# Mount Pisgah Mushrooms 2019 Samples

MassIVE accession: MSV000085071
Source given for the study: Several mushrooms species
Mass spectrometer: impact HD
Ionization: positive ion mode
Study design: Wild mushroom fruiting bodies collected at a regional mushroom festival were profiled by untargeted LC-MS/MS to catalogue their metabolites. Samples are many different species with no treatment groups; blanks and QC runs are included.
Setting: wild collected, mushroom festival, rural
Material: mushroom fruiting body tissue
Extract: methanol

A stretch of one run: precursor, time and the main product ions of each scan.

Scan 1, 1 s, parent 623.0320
Product m/z;RA %
289.9285;5
331.9454;9
351.9501;7
353.9447;4
393.9627;17
413.9710;13
415.9667;8
455.9828;16
475.9902;19
477.9860;30
540.0043;84
541.0063;7
558.0155;23
623.0314;100

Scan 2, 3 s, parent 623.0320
Product m/z;RA %
331.9420;10
351.9501;8
393.9621;15
413.9686;9
415.9662;10
455.9819;12
457.9794;4
475.9890;19
477.9853;28
478.9813;4
540.0040;81
541.0065;9
558.0135;24
623.0313;100

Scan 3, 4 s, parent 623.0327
Product m/z;RA %
331.9438;9
351.9503;5
393.9644;17
413.9709;11
415.9660;9
455.9798;13
457.9761;6
475.9892;17
477.9857;30
478.9819;5
540.0037;83
541.0098;8
558.0155;21
623.0323;100

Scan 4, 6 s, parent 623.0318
Product m/z;RA %
289.9312;4
331.9438;9
351.9516;8
393.9632;16
413.9721;11
415.9665;11
455.9813;15
457.9788;7
475.9882;16
477.9869;30
540.0038;79
541.0078;9
558.0151;26
623.0308;100

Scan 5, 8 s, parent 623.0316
Product m/z;RA %
289.9309;5
331.9414;8
351.9496;6
393.9616;17
413.9694;11
415.9663;12
455.9828;13
457.9770;6
475.9897;18
477.9845;27
540.0039;79
541.0062;9
558.0167;25
623.0314;100

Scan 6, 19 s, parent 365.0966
Product m/z;RA %
95.0208;1
130.0245;2
130.9760;2
151.0565;1
152.0279;2
158.9759;2
185.0226;3
203.0334;37
204.0384;2
233.0413;1
319.1855;3
337.1976;6
365.0960;100

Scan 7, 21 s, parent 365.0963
Product m/z;RA %
96.9968;3
130.9786;4
136.0538;4
140.0428;5
189.0201;3
203.0316;30
204.0378;5
319.1835;6
337.1950;20
339.2081;3
355.2048;5
365.0955;100

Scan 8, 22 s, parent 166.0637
Product m/z;RA %
77.0052;6
79.0210;8
84.9285;6
91.0228;10
93.0398;8
95.0188;5
103.0247;67
104.0284;3
105.0154;6
107.0225;1
118.0395;2
119.0441;2
120.0534;100
121.0557;6

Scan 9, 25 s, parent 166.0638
Product m/z;RA %
77.0059;11
79.0215;5
84.9279;4
91.0238;7
93.0391;8
95.0186;2
102.0166;2
103.0248;78
104.0289;6
105.0170;6
118.0370;3
119.0465;2
120.0534;100
121.0572;8

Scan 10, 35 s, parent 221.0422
Product m/z;RA %
78.9959;9
84.9274;17
98.9470;7
107.0318;24
108.0393;80
130.9760;11
159.0551;8
160.0626;7
169.0394;14
170.0461;11
185.0619;75
186.0685;100
187.0673;7
221.0415;31

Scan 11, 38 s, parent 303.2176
Product m/z;RA %
108.0378;17
109.0360;8
159.0618;6
169.0365;5
184.0669;7
185.0610;51
186.0701;100
187.0700;9
204.0084;12
221.0403;51
223.0379;26

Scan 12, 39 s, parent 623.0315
Product m/z;RA %
289.9287;4
331.9438;9
351.9508;10
393.9638;15
413.9691;12
415.9642;7
455.9812;16
457.9795;5
475.9876;17
477.9859;31
540.0037;91
541.0087;9
558.0159;28
623.0320;100
